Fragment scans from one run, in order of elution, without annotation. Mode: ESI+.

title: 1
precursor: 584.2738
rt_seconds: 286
* {198.0830, 18}
* {200.0203, 19}
* {236.9483, 18}
* {241.1012, 18}
* {244.9656, 19}
* {269.1262, 21}
* {297.1214, 100}
* {299.1361, 29}
* {374.1165, 19}
* {417.8754, 19}
* {454.6578, 24}
* {497.1100, 23}
* {514.5290, 24}
* {537.4434, 19}
* {539.2648, 19}
* {550.0557, 29}
* {566.2246, 26}
* {582.3572, 26}

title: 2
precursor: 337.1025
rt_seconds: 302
* {106.0521, 10}
* {120.0825, 7}
* {127.0224, 7}
* {142.0694, 8}
* {159.0996, 6}
* {207.9901, 7}
* {243.9489, 6}
* {255.1734, 6}
* {267.2075, 6}
* {274.8517, 8}
* {286.9242, 7}
* {288.9736, 6}
* {293.0471, 6}
* {306.0665, 6}
* {313.0580, 6}
* {331.2079, 6}
* {331.2327, 9}
* {337.1015, 100}

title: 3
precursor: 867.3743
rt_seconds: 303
* {124.0410, 7}
* {175.0364, 13}
* {269.1541, 7}
* {284.0477, 8}
* {372.2759, 7}
* {432.9882, 7}
* {437.1953, 10}
* {438.2067, 11}
* {453.1655, 100}
* {454.1708, 29}
* {455.1332, 9}
* {455.1703, 12}
* {494.1149, 7}
* {519.5398, 7}
* {535.0001, 9}
* {565.1005, 7}
* {581.0347, 7}
* {712.0829, 8}

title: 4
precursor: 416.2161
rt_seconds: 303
* {119.0861, 100}
* {120.0924, 9}
* {135.0807, 12}
* {136.0813, 4}
* {147.0618, 3}
* {416.2124, 4}

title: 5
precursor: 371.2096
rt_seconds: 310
* {85.0315, 60}
* {114.0426, 35}
* {132.0768, 32}
* {145.0703, 35}
* {185.1274, 33}
* {228.9377, 30}
* {251.1532, 39}
* {268.2715, 31}
* {300.7361, 27}
* {310.1804, 33}
* {343.1895, 28}
* {349.0072, 36}
* {351.1973, 30}
* {353.1273, 29}
* {353.2057, 39}
* {357.2773, 35}
* {369.2847, 29}
* {371.2080, 100}

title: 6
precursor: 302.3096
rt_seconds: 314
* {80.0623, 71}
* {106.0872, 55}
* {132.0697, 63}
* {153.0547, 53}
* {170.9019, 41}
* {198.0079, 61}
* {206.9314, 49}
* {219.0466, 47}
* {231.1407, 47}
* {246.9706, 47}
* {258.0010, 33}
* {284.2953, 100}
* {285.2345, 39}
* {298.0594, 55}
* {299.2205, 45}
* {300.2937, 39}

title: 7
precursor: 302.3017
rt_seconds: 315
* {87.0576, 7}
* {152.0696, 7}
* {165.0124, 8}
* {172.9486, 8}
* {197.0395, 9}
* {211.1508, 9}
* {220.9046, 8}
* {223.9783, 9}
* {228.9761, 9}
* {243.0962, 7}
* {261.1391, 9}
* {269.2376, 7}
* {270.1359, 7}
* {274.0599, 8}
* {274.8971, 12}
* {283.2158, 7}
* {284.2962, 20}
* {302.3000, 100}

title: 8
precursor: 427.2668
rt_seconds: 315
* {162.9807, 7}
* {212.0922, 10}
* {254.2276, 9}
* {254.2448, 11}
* {284.1924, 13}
* {285.2386, 100}
* {286.2411, 10}
* {304.9502, 8}
* {313.0541, 8}
* {341.1226, 9}
* {346.3043, 9}
* {362.2998, 9}
* {365.1954, 8}
* {385.0370, 9}
* {388.0370, 8}
* {395.9580, 7}
* {407.1070, 9}
* {408.2520, 15}

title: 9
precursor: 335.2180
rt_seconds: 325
* {97.1010, 3}
* {118.9938, 2}
* {147.1148, 2}
* {153.0415, 2}
* {155.0104, 3}
* {194.0445, 2}
* {210.9677, 3}
* {231.8940, 2}
* {251.2635, 2}
* {260.9617, 2}
* {283.0423, 2}
* {292.0536, 2}
* {300.2500, 2}
* {303.1527, 2}
* {310.9701, 2}
* {314.0685, 2}
* {332.1860, 2}
* {335.2172, 100}

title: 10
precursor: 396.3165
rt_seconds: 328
* {85.0303, 18}
* {85.1010, 4}
* {86.0362, 4}
* {109.9927, 3}
* {118.0015, 3}
* {133.0991, 4}
* {176.1073, 4}
* {213.9748, 3}
* {246.9954, 3}
* {306.2758, 5}
* {310.1786, 5}
* {331.0794, 4}
* {355.2115, 4}
* {357.6801, 3}
* {362.0832, 4}
* {375.9189, 5}
* {394.2887, 12}
* {396.3109, 100}

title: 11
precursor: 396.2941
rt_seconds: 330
* {85.0297, 100}
* {133.0962, 27}
* {138.1354, 36}
* {144.1024, 51}
* {151.1519, 35}
* {211.0729, 33}
* {217.1950, 31}
* {228.1348, 41}
* {283.2717, 42}
* {289.1535, 35}
* {309.0980, 55}
* {309.1349, 33}
* {310.1832, 29}
* {337.1965, 37}
* {345.2328, 27}
* {368.1385, 34}
* {394.1917, 35}
* {394.2758, 44}

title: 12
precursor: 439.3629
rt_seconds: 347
* {85.0337, 12}
* {116.0703, 12}
* {128.9501, 8}
* {135.1093, 11}
* {158.0901, 8}
* {180.9754, 11}
* {181.1309, 8}
* {192.1095, 11}
* {210.0871, 10}
* {228.0717, 8}
* {232.8467, 11}
* {284.8852, 8}
* {299.2505, 12}
* {341.3122, 14}
* {363.0260, 9}
* {372.2380, 8}
* {380.3148, 10}
* {439.3625, 100}

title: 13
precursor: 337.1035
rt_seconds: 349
* {100.0787, 4}
* {152.9840, 5}
* {171.0157, 5}
* {184.0661, 4}
* {185.0734, 5}
* {203.9328, 4}
* {209.0384, 4}
* {266.2703, 5}
* {289.0911, 4}
* {290.2954, 5}
* {294.2498, 4}
* {295.3428, 4}
* {320.3016, 9}
* {325.2038, 4}
* {334.0316, 4}
* {335.2034, 9}
* {335.2632, 4}
* {337.1060, 100}

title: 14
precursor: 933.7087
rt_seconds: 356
* {319.1928, 11}
* {337.2048, 36}
* {338.2072, 11}
* {343.2202, 9}
* {355.2148, 100}
* {356.2169, 25}
* {373.2248, 9}
* {635.4560, 95}
* {636.4616, 41}
* {637.4574, 11}

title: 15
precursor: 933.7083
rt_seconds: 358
* {243.0907, 4}
* {261.0993, 8}
* {319.1942, 8}
* {337.2036, 43}
* {338.2084, 11}
* {343.2220, 7}
* {355.2146, 100}
* {356.2184, 18}
* {373.2264, 10}
* {374.2288, 3}
* {635.4573, 91}
* {636.4610, 39}
* {637.4643, 10}

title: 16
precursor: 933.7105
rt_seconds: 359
* {243.0880, 4}
* {261.0977, 6}
* {319.1924, 5}
* {337.2040, 35}
* {338.2065, 8}
* {343.2191, 3}
* {355.2150, 90}
* {356.2177, 14}
* {357.2168, 4}
* {373.2231, 7}
* {635.4565, 100}
* {636.4599, 38}
* {637.4618, 8}

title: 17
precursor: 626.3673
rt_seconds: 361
* {136.0753, 8}
* {154.0862, 5}
* {162.1131, 6}
* {188.0930, 5}
* {225.0158, 7}
* {245.9422, 5}
* {269.9362, 6}
* {308.0839, 6}
* {313.2712, 10}
* {339.2896, 13}
* {355.2106, 5}
* {455.9785, 6}
* {559.0154, 9}
* {572.3399, 23}
* {573.3425, 12}
* {622.0295, 6}
* {623.0322, 100}
* {624.0432, 39}

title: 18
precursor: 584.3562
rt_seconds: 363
* {136.0753, 65}
* {137.0783, 8}
* {154.0883, 11}
* {172.0949, 12}
* {190.1073, 7}
* {234.0481, 18}
* {290.0766, 17}
* {339.2923, 26}
* {438.2910, 8}
* {518.3248, 13}
* {530.3221, 100}
* {531.3272, 43}
* {532.3323, 12}
* {548.3307, 6}
* {549.3478, 10}
* {566.3510, 9}
* {582.3466, 19}
* {584.3552, 11}

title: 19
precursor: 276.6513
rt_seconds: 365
* {95.0852, 22}
* {104.1076, 21}
* {112.9926, 18}
* {118.9185, 44}
* {136.9306, 25}
* {149.0219, 69}
* {154.9416, 27}
* {158.0381, 42}
* {167.0403, 27}
* {184.0714, 100}
* {188.1140, 17}
* {198.9679, 32}
* {216.9864, 21}
* {228.9794, 45}
* {230.0009, 23}
* {234.9917, 24}
* {240.0976, 33}
* {248.8665, 20}

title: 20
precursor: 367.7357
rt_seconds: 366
* {104.1084, 26}
* {158.0419, 22}
* {184.0708, 44}
* {216.9767, 12}
* {228.9745, 11}
* {254.9935, 12}
* {257.1421, 22}
* {258.0402, 12}
* {268.1542, 11}
* {275.1505, 37}
* {277.1533, 100}
* {279.2325, 11}
* {286.1570, 70}
* {288.1555, 12}
* {293.1612, 19}
* {297.1662, 16}
* {303.1466, 14}
* {331.2148, 32}

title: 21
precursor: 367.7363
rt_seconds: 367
* {104.1113, 10}
* {118.9214, 10}
* {124.9993, 12}
* {162.9454, 11}
* {167.0447, 10}
* {184.0728, 69}
* {228.9764, 17}
* {257.1303, 13}
* {275.1531, 95}
* {276.1600, 12}
* {276.8141, 12}
* {277.1535, 100}
* {286.1136, 12}
* {286.1555, 35}
* {293.1608, 21}
* {297.1626, 20}
* {303.1498, 11}
* {366.1261, 12}

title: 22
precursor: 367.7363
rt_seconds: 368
* {104.1053, 45}
* {180.9595, 33}
* {184.0727, 96}
* {198.9591, 19}
* {226.1004, 19}
* {228.9755, 37}
* {257.1461, 29}
* {268.1451, 22}
* {275.1525, 44}
* {276.3384, 19}
* {276.8542, 20}
* {277.1195, 23}
* {277.1501, 100}
* {286.1609, 61}
* {288.1682, 15}
* {293.1608, 20}
* {297.1574, 40}
* {303.1552, 22}

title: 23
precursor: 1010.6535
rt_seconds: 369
* {104.1062, 23}
* {146.9752, 3}
* {184.0701, 5}
* {313.2679, 7}
* {314.2741, 4}
* {459.2498, 45}
* {460.2491, 15}
* {496.3376, 4}
* {497.3484, 6}
* {515.3284, 4}
* {518.3218, 100}
* {519.3257, 28}
* {762.9865, 4}
* {1010.6559, 7}

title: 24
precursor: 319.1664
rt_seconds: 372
* {81.0734, 43}
* {84.9644, 52}
* {135.1164, 32}
* {140.9971, 31}
* {154.9389, 44}
* {160.9284, 31}
* {182.0301, 40}
* {206.9267, 40}
* {237.9559, 34}
* {275.1603, 32}
* {294.1432, 43}
* {296.0389, 35}
* {298.2436, 38}
* {299.1916, 35}
* {312.7241, 36}
* {314.0616, 36}
* {315.1306, 36}
* {319.1654, 100}

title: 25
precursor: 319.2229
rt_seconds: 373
* {136.9303, 11}
* {154.9420, 8}
* {157.1033, 7}
* {167.0257, 8}
* {177.0236, 9}
* {183.1639, 5}
* {192.9536, 10}
* {228.9109, 5}
* {228.9769, 5}
* {239.1322, 5}
* {257.1323, 6}
* {275.1783, 8}
* {277.1478, 12}
* {280.0677, 5}
* {283.1597, 6}
* {295.1437, 11}
* {296.1203, 5}
* {319.2218, 100}

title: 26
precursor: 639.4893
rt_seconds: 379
* {321.2108, 19}
* {322.2119, 5}
* {339.2196, 100}
* {340.2235, 20}
* {341.2238, 6}
* {357.2316, 90}
* {358.2343, 18}
* {359.2376, 3}
* {375.2404, 43}
* {376.2482, 7}
* {639.4885, 84}

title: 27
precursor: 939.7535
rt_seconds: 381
* {321.2094, 9}
* {339.2196, 43}
* {340.2213, 7}
* {345.2375, 8}
* {357.2311, 47}
* {358.2328, 8}
* {375.2409, 23}
* {376.2432, 6}
* {639.4889, 100}
* {640.4924, 38}
* {641.4921, 8}

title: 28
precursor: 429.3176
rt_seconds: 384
* {85.0299, 21}
* {86.0348, 6}
* {123.0942, 4}
* {126.1272, 4}
* {172.9626, 4}
* {229.0992, 4}
* {285.1751, 4}
* {309.1326, 5}
* {310.2863, 6}
* {357.2194, 6}
* {384.1925, 6}
* {411.2625, 5}
* {426.3115, 8}
* {426.3581, 46}
* {426.4133, 4}
* {427.3150, 8}
* {427.3629, 100}
* {429.3193, 61}

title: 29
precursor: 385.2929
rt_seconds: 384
* {98.9767, 10}
* {103.0422, 12}
* {120.0502, 9}
* {136.9298, 19}
* {137.1322, 10}
* {148.9797, 8}
* {173.0271, 8}
* {229.9825, 8}
* {297.1570, 11}
* {306.2554, 9}
* {311.2765, 9}
* {323.3727, 8}
* {325.2329, 11}
* {347.2150, 8}
* {357.2322, 12}
* {360.9328, 12}
* {375.1973, 10}
* {385.2934, 100}

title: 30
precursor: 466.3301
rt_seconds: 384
* {95.0873, 6}
* {136.0087, 4}
* {173.0789, 5}
* {262.9200, 4}
* {264.1272, 6}
* {283.1694, 6}
* {292.3006, 34}
* {293.3008, 9}
* {299.2231, 4}
* {310.3109, 16}
* {311.3103, 5}
* {327.2952, 7}
* {417.7855, 5}
* {446.2961, 9}
* {451.4072, 5}
* {463.3843, 6}
* {464.3166, 100}
* {466.3260, 17}

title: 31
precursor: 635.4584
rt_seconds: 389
* {321.2306, 3}
* {337.1029, 18}
* {337.2084, 21}
* {338.1077, 4}
* {338.2101, 6}
* {343.2189, 5}
* {355.2152, 100}
* {356.2182, 20}
* {357.2052, 4}
* {373.2249, 65}
* {374.2262, 9}
* {375.2269, 3}
* {635.4569, 69}

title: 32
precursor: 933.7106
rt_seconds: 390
* {337.2045, 11}
* {343.2207, 34}
* {355.2144, 49}
* {356.2200, 9}
* {373.2252, 30}
* {374.2318, 7}
* {635.4578, 100}
* {636.4626, 39}
* {637.4639, 10}
* {641.4766, 4}

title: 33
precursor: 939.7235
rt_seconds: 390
* {343.2214, 100}
* {344.2263, 20}
* {355.2144, 3}
* {636.4561, 5}
* {637.4634, 5}
* {639.4570, 4}
* {641.4750, 28}
* {642.4770, 10}

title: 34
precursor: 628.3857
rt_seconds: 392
* {136.0745, 22}
* {152.0725, 10}
* {154.0879, 35}
* {155.0064, 9}
* {155.0897, 17}
* {172.0930, 29}
* {234.0548, 17}
* {308.0883, 13}
* {341.3047, 89}
* {342.3077, 40}
* {437.1140, 10}
* {482.3175, 14}
* {574.3482, 100}
* {574.4016, 14}
* {575.3557, 51}
* {575.7337, 10}
* {576.3399, 15}
* {628.3791, 54}

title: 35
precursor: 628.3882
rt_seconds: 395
* {76.0252, 9}
* {122.0627, 9}
* {136.0762, 38}
* {154.0926, 9}
* {155.0096, 11}
* {172.0968, 15}
* {188.0844, 14}
* {244.8248, 9}
* {292.3114, 10}
* {341.3029, 80}
* {342.3106, 31}
* {574.3514, 100}
* {575.3561, 21}
* {592.3659, 11}
* {594.3627, 12}
* {625.0265, 12}
* {626.7579, 9}
* {628.3807, 48}

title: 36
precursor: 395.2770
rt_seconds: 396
* {85.0305, 10}
* {113.0260, 12}
* {114.1379, 9}
* {121.1027, 8}
* {149.1325, 10}
* {173.1215, 9}
* {177.9858, 10}
* {184.0724, 15}
* {190.9617, 10}
* {199.9671, 12}
* {204.9968, 8}
* {296.3120, 8}
* {323.2596, 8}
* {331.1843, 9}
* {360.9286, 10}
* {379.3187, 9}
* {393.3632, 15}
* {395.2747, 100}

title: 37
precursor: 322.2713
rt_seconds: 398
* {84.0827, 7}
* {95.0876, 11}
* {111.8709, 5}
* {172.9808, 5}
* {214.8912, 7}
* {227.0527, 6}
* {246.0906, 9}
* {263.1694, 6}
* {277.1057, 10}
* {292.1461, 6}
* {295.1217, 9}
* {300.0256, 6}
* {303.0592, 12}
* {305.3058, 5}
* {320.3049, 10}
* {322.2676, 100}

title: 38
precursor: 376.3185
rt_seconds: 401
* {106.0326, 7}
* {112.0278, 8}
* {121.0997, 7}
* {180.9605, 10}
* {193.0582, 11}
* {204.0921, 8}
* {213.8046, 7}
* {221.0885, 8}
* {273.0045, 8}
* {277.7834, 7}
* {282.1378, 7}
* {287.2377, 9}
* {317.1690, 7}
* {319.1837, 7}
* {337.1835, 7}
* {374.2595, 28}
* {374.7675, 9}
* {376.3170, 100}

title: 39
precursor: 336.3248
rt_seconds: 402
* {79.0575, 54}
* {81.0741, 46}
* {83.0886, 43}
* {95.0873, 41}
* {119.0929, 41}
* {121.1000, 100}
* {129.0802, 43}
* {156.1393, 40}
* {163.0278, 49}
* {165.1311, 40}
* {222.0758, 41}
* {267.1799, 46}
* {272.0188, 46}
* {276.1449, 54}
* {289.1531, 40}
* {319.2974, 40}
* {321.1609, 49}
* {336.3197, 97}

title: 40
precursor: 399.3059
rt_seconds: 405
* {85.0292, 3}
* {133.9582, 2}
* {137.0250, 2}
* {144.1000, 2}
* {175.0125, 2}
* {213.9372, 2}
* {236.2403, 1}
* {242.0809, 2}
* {261.9374, 2}
* {276.8972, 2}
* {306.9760, 2}
* {325.2385, 2}
* {326.7041, 2}
* {341.1730, 3}
* {341.2588, 2}
* {377.0670, 3}
* {381.3446, 3}
* {399.3076, 100}

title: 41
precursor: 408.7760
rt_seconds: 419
* {79.0464, 10}
* {161.1814, 10}
* {167.0440, 10}
* {184.0750, 25}
* {186.0892, 12}
* {211.9734, 9}
* {225.2186, 8}
* {228.9738, 17}
* {264.2693, 11}
* {290.7131, 9}
* {291.1697, 29}
* {299.6736, 100}
* {300.1463, 15}
* {309.1923, 11}
* {311.1779, 16}
* {357.2271, 8}
* {373.2081, 9}
* {397.2768, 10}

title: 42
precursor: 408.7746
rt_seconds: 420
* {84.0834, 27}
* {111.1178, 23}
* {112.9921, 22}
* {125.0032, 18}
* {149.1361, 24}
* {174.0443, 17}
* {184.0717, 40}
* {199.9761, 17}
* {210.9523, 17}
* {264.2776, 48}
* {283.1211, 21}
* {291.1721, 18}
* {366.7537, 20}
* {367.1969, 100}
* {368.1920, 18}
* {385.0594, 22}
* {406.7760, 20}
* {407.1525, 17}

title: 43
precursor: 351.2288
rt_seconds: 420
* {95.0869, 5}
* {109.1002, 8}
* {117.0744, 4}
* {125.0108, 5}
* {129.0352, 4}
* {149.1003, 4}
* {165.1526, 4}
* {184.0708, 8}
* {193.1216, 4}
* {205.1289, 7}
* {207.0363, 6}
* {239.0947, 6}
* {293.1362, 4}
* {311.9247, 5}
* {329.1715, 4}
* {333.2706, 4}
* {349.3503, 7}
* {351.2285, 100}

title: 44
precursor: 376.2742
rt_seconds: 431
* {93.0730, 51}
* {138.0941, 47}
* {185.0666, 58}
* {228.1333, 60}
* {250.0286, 62}
* {265.2509, 89}
* {281.1689, 71}
* {330.2209, 47}
* {334.9883, 51}
* {335.1591, 62}
* {337.2008, 64}
* {339.2260, 62}
* {339.2876, 71}
* {356.2645, 76}
* {357.2973, 53}
* {361.2997, 87}
* {369.7040, 100}
* {376.2773, 51}

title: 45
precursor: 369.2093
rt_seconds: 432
* {121.0715, 69}
* {121.0968, 58}
* {122.0331, 67}
* {124.0868, 64}
* {132.0776, 64}
* {193.1610, 69}
* {200.0382, 89}
* {200.9189, 72}
* {203.0951, 64}
* {210.0957, 61}
* {243.2066, 89}
* {279.1380, 58}
* {311.2952, 100}
* {329.0087, 56}
* {331.9194, 67}
* {332.2021, 58}
* {341.1334, 61}
* {367.4188, 67}

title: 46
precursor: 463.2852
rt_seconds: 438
* {83.0930, 7}
* {98.9842, 7}
* {140.0707, 9}
* {142.0277, 11}
* {155.0061, 18}
* {198.0564, 15}
* {292.3037, 14}
* {294.2608, 10}
* {294.3159, 100}
* {295.3235, 18}
* {311.7987, 7}
* {312.3283, 29}
* {313.3321, 6}
* {392.2943, 20}
* {423.2886, 8}
* {427.3504, 6}
* {437.3744, 6}
* {448.3131, 18}

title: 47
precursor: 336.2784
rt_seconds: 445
* {75.0465, 41}
* {90.9744, 33}
* {132.0046, 33}
* {156.8157, 30}
* {178.1073, 27}
* {187.1109, 39}
* {197.0611, 41}
* {204.1378, 30}
* {205.1457, 94}
* {216.1461, 52}
* {224.1459, 28}
* {225.2574, 36}
* {228.2089, 33}
* {269.1250, 41}
* {275.3195, 50}
* {295.1874, 25}
* {334.2660, 100}

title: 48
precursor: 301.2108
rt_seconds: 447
* {83.0892, 1}
* {85.1031, 1}
* {89.0664, 1}
* {95.0890, 1}
* {98.1041, 1}
* {136.1212, 1}
* {137.1357, 2}
* {140.1144, 1}
* {167.1440, 1}
* {240.2393, 3}
* {241.2497, 1}
* {257.2480, 1}
* {258.2058, 1}
* {258.2495, 14}
* {259.2481, 1}
* {275.2615, 2}
* {276.2582, 4}
* {301.2104, 100}

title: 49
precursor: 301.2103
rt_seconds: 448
* {83.0875, 1}
* {85.1030, 1}
* {89.0608, 1}
* {95.0892, 1}
* {103.0790, 2}
* {126.1345, 1}
* {139.1139, 1}
* {173.1494, 1}
* {174.1546, 1}
* {239.2372, 2}
* {240.2399, 5}
* {241.2477, 2}
* {257.2481, 3}
* {258.2493, 21}
* {259.2564, 3}
* {275.2589, 1}
* {276.2618, 9}
* {301.2108, 100}

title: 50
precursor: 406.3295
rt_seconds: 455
* {83.0887, 3}
* {155.0081, 2}
* {160.0695, 3}
* {184.0710, 7}
* {193.0281, 3}
* {221.0983, 2}
* {252.7912, 2}
* {264.2647, 5}
* {339.2175, 14}
* {347.1490, 2}
* {348.2146, 2}
* {357.2277, 3}
* {360.3230, 17}
* {361.3321, 5}
* {370.9515, 2}
* {378.1949, 3}
* {404.4077, 3}
* {406.3289, 100}

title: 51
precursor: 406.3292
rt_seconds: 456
* {125.0012, 4}
* {145.0500, 4}
* {184.0757, 7}
* {185.0945, 4}
* {191.1813, 3}
* {205.1513, 4}
* {220.2201, 4}
* {235.1130, 4}
* {239.1553, 5}
* {264.2708, 11}
* {337.1062, 4}
* {339.2167, 11}
* {349.2778, 4}
* {357.2287, 4}
* {360.3244, 16}
* {361.3247, 8}
* {404.2548, 4}
* {406.3301, 100}

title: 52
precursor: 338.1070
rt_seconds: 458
* {85.0915, 19}
* {147.0444, 14}
* {148.0665, 12}
* {154.9997, 15}
* {157.0159, 18}
* {174.9896, 39}
* {184.9840, 19}
* {204.0114, 15}
* {215.1460, 14}
* {222.0589, 15}
* {287.1076, 18}
* {294.8956, 16}
* {296.2898, 41}
* {302.8025, 20}
* {321.2033, 13}
* {335.1273, 15}
* {336.1512, 17}
* {338.1090, 100}

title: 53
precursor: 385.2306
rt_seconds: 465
* {96.0894, 7}
* {121.1030, 8}
* {135.0255, 8}
* {135.1209, 11}
* {150.1368, 7}
* {182.1268, 6}
* {184.0717, 7}
* {321.3122, 7}
* {325.1599, 7}
* {338.3410, 10}
* {348.0938, 6}
* {350.3707, 10}
* {367.3013, 9}
* {368.3369, 7}
* {369.3539, 9}
* {383.2213, 5}
* {383.2896, 8}
* {385.2324, 100}

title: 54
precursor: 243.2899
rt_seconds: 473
* {206.1277, 80}
* {243.2875, 100}

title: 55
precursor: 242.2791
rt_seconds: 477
* {123.0483, 47}
* {184.8859, 100}
* {216.9989, 53}
* {233.8788, 51}

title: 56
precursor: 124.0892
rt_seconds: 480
* {83.0634, 3}
* {124.0872, 100}

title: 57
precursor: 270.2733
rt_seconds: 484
* {84.0840, 100}
* {228.1290, 49}
* {230.1357, 71}
* {252.2301, 57}
* {252.9993, 49}

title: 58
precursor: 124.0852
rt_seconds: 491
* {107.0613, 7}
* {124.0881, 100}

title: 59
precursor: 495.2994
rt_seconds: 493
* {83.0869, 2}
* {104.1076, 3}
* {117.0943, 2}
* {124.9995, 2}
* {125.1037, 3}
* {184.0725, 4}
* {184.8912, 4}
* {263.2436, 3}
* {299.2573, 2}
* {320.3327, 2}
* {353.2437, 4}
* {357.1411, 3}
* {380.1122, 2}
* {453.1410, 3}
* {479.5098, 3}
* {481.2903, 3}
* {492.3571, 2}
* {495.3019, 100}

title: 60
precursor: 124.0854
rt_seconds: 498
* {116.9719, 2}
* {124.0868, 100}

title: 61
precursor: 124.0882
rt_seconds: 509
* {84.0480, 1}
* {84.9527, 3}
* {115.9653, 1}
* {116.9753, 2}
* {124.0866, 100}

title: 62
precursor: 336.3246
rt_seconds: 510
* {80.9508, 6}
* {108.0849, 6}
* {169.0287, 7}
* {169.1388, 5}
* {177.9901, 8}
* {190.9060, 7}
* {191.0445, 9}
* {200.9395, 8}
* {203.9069, 11}
* {226.1664, 7}
* {261.2233, 6}
* {267.2654, 7}
* {279.8730, 7}
* {296.1663, 8}
* {308.1443, 6}
* {318.2762, 6}
* {320.2152, 10}
* {336.3252, 100}

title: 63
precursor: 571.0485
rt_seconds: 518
* {83.0885, 42}
* {121.0526, 30}
* {184.0763, 16}
* {190.8863, 16}
* {200.9488, 19}
* {205.0134, 16}
* {239.0808, 18}
* {251.1894, 17}
* {301.2507, 17}
* {311.2921, 20}
* {346.8063, 26}
* {353.8053, 19}
* {405.1068, 16}
* {480.0673, 19}
* {505.1361, 21}
* {512.2571, 20}
* {569.4527, 30}
* {571.0497, 100}

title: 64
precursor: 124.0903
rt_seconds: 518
* {82.9274, 1}
* {83.0625, 3}
* {84.0333, 2}
* {84.0525, 2}
* {106.0743, 2}
* {107.0596, 2}
* {115.9636, 1}
* {124.0866, 100}

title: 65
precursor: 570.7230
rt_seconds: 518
* {165.1178, 9}
* {180.8736, 8}
* {186.1210, 12}
* {226.9569, 8}
* {235.0472, 8}
* {264.2706, 9}
* {265.2438, 9}
* {266.2849, 14}
* {267.8416, 10}
* {271.1398, 8}
* {293.2017, 11}
* {297.3393, 12}
* {301.2919, 12}
* {400.8131, 8}
* {414.7564, 8}
* {483.2502, 12}
* {568.5613, 17}
* {570.7180, 100}

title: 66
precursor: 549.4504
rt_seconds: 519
* {87.9806, 9}
* {100.0780, 9}
* {120.9672, 7}
* {128.1532, 6}
* {145.0854, 8}
* {184.8877, 11}
* {201.0115, 11}
* {267.1873, 7}
* {321.2393, 9}
* {332.9142, 8}
* {344.8486, 10}
* {439.3060, 12}
* {446.4285, 11}
* {470.1434, 7}
* {546.4740, 11}
* {547.3011, 8}
* {547.4924, 10}
* {549.4539, 100}

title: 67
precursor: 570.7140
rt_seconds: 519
* {152.1499, 44}
* {194.9405, 48}
* {200.9498, 59}
* {226.9645, 44}
* {275.8360, 44}
* {282.2923, 62}
* {311.2110, 45}
* {336.9174, 42}
* {337.0931, 41}
* {340.3098, 41}
* {427.3242, 53}
* {450.8380, 41}
* {454.8387, 41}
* {481.9015, 42}
* {504.4401, 58}
* {524.4224, 42}
* {526.8383, 80}
* {568.5585, 100}

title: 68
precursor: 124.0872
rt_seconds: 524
* {92.9498, 1}
* {124.0861, 100}

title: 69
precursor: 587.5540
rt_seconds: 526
* {80.9501, 10}
* {95.0890, 6}
* {130.0839, 8}
* {156.9519, 5}
* {184.8906, 10}
* {190.8989, 7}
* {197.0904, 7}
* {250.8752, 11}
* {271.1408, 6}
* {283.2622, 6}
* {299.1380, 12}
* {352.8036, 6}
* {463.3672, 7}
* {520.1195, 5}
* {572.3978, 6}
* {585.4381, 11}
* {585.4670, 20}
* {587.5473, 100}

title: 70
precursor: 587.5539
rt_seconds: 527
* {90.9771, 5}
* {117.0869, 5}
* {176.1068, 5}
* {216.1483, 6}
* {226.9489, 7}
* {244.9231, 5}
* {252.8525, 5}
* {282.9748, 7}
* {299.1331, 7}
* {346.7873, 7}
* {404.7598, 8}
* {417.1349, 5}
* {442.2021, 6}
* {446.7175, 7}
* {446.9696, 5}
* {563.3156, 6}
* {585.4686, 10}
* {587.5486, 100}

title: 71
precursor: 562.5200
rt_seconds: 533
* {90.9728, 7}
* {158.9636, 9}
* {226.9515, 12}
* {281.2686, 5}
* {281.2956, 16}
* {282.2772, 100}
* {283.2559, 6}
* {298.2773, 9}
* {299.3024, 11}
* {309.3212, 15}
* {310.3111, 92}
* {311.3128, 16}
* {327.3336, 27}
* {328.3364, 6}
* {492.8229, 6}
* {493.9883, 5}
* {559.5081, 17}
* {560.5121, 6}

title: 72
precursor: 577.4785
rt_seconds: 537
* {89.8650, 12}
* {117.0871, 11}
* {163.1472, 17}
* {184.8888, 13}
* {224.2393, 11}
* {236.2301, 10}
* {241.1102, 16}
* {264.2701, 47}
* {282.2770, 22}
* {293.2040, 9}
* {322.2453, 9}
* {337.3491, 11}
* {340.7886, 11}
* {433.2103, 14}
* {575.3794, 10}
* {575.4113, 18}
* {575.4638, 100}
* {577.4709, 55}

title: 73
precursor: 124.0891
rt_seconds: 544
* {74.9405, 1}
* {83.0571, 1}
* {84.0584, 1}
* {89.9110, 2}
* {101.9489, 1}
* {107.0655, 2}
* {116.9724, 1}
* {124.0871, 100}

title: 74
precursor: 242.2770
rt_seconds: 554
* {85.1009, 10}
* {141.8775, 7}
* {156.0793, 7}
* {161.0766, 5}
* {184.8700, 7}
* {186.1117, 4}
* {199.1490, 8}
* {242.2803, 100}

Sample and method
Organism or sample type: Homo sapiens
Instrument: impact
Preparation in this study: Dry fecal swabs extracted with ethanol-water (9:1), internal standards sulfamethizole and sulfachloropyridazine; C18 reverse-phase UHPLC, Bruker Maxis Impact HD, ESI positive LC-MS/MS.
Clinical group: healthy
Extract: ethanol-water (9:1)
Material: feces
Method: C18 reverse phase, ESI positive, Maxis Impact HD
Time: day 6
Dataset: Malawi Legume Study
